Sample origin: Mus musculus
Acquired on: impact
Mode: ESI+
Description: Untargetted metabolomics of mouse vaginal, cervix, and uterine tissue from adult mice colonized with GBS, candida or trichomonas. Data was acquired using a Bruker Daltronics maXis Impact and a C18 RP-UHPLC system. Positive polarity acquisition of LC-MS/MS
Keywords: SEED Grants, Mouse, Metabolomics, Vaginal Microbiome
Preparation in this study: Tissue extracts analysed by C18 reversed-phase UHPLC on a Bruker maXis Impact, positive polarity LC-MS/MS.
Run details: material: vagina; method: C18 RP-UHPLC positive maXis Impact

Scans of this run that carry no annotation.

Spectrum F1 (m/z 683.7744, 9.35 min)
-----
(683.777 | 100)
(681.426 | 6)
(681.101 | 3)
(680.753 | 4)
(668.674 | 2)
(312.295 | 5)
(311.289 | 15)
(297.274 | 5)
(283.260 | 4)
-----

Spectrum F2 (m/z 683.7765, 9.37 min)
-----
(683.777 | 100)
(681.415 | 3)
(681.089 | 3)
(680.502 | 5)
(312.300 | 4)
(311.288 | 24)
(297.275 | 9)
(283.257 | 5)
(184.071 | 3)
-----

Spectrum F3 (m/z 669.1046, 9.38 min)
-----
(669.101 | 100)
(667.522 | 5)
(667.443 | 9)
(666.751 | 3)
(666.519 | 9)
(666.420 | 7)
(666.081 | 6)
(649.426 | 2)
(391.239 | 2)
(335.222 | 6)
(312.293 | 4)
(311.288 | 15)
(226.948 | 3)
(195.133 | 3)
-----

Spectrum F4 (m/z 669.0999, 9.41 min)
-----
(669.102 | 100)
(667.529 | 5)
(667.445 | 4)
(667.390 | 2)
(666.758 | 4)
(666.520 | 10)
(666.410 | 3)
(666.085 | 6)
(665.434 | 2)
(490.808 | 3)
(335.211 | 5)
(312.290 | 5)
(311.291 | 14)
(226.949 | 2)
(184.069 | 2)
(158.961 | 2)
-----

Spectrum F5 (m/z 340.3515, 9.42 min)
-----
(340.352 | 100)
(338.334 | 2)
(270.312 | 1)
(184.069 | 1)
(88.075 | 11)
-----

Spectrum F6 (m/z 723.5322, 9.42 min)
-----
(723.531 | 75)
(721.476 | 76)
(720.528 | 6)
(720.476 | 6)
(698.455 | 8)
(698.116 | 5)
(666.472 | 10)
(665.464 | 46)
(664.458 | 93)
(542.472 | 9)
(541.471 | 43)
(540.466 | 100)
(518.487 | 6)
(500.475 | 6)
(437.209 | 7)
(184.070 | 16)
(146.980 | 33)
(86.095 | 11)
-----

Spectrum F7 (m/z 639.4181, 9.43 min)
-----
(639.415 | 100)
(637.397 | 8)
(637.357 | 4)
(637.056 | 9)
(636.744 | 5)
(636.396 | 4)
(635.911 | 10)
(460.812 | 3)
(458.840 | 4)
(430.843 | 4)
(391.856 | 4)
(362.853 | 3)
(283.259 | 3)
(184.070 | 4)
-----

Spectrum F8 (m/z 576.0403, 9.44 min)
-----
(576.043 | 100)
(574.503 | 4)
(573.481 | 6)
(573.422 | 5)
(322.859 | 4)
(240.915 | 3)
(184.069 | 4)
-----

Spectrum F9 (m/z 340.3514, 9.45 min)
-----
(340.352 | 100)
(338.338 | 10)
(184.070 | 3)
(88.074 | 15)
-----

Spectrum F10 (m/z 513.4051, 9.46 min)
-----
(513.405 | 100)
(511.318 | 9)
(511.260 | 4)
(510.443 | 5)
(510.313 | 21)
(262.857 | 4)
(240.916 | 4)
(158.961 | 4)
-----

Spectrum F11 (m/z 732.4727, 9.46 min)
-----
(732.471 | 100)
(730.472 | 3)
(729.777 | 5)
(729.455 | 6)
(683.778 | 3)
(595.462 | 5)
(591.490 | 5)
(320.860 | 4)
(226.947 | 3)
(204.082 | 4)
(184.070 | 16)
-----

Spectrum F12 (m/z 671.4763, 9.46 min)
-----
(671.477 | 100)
(669.769 | 19)
(669.436 | 55)
(669.101 | 94)
(668.765 | 62)
(668.436 | 5)
(391.238 | 6)
(335.214 | 13)
(311.291 | 4)
(184.071 | 8)
-----
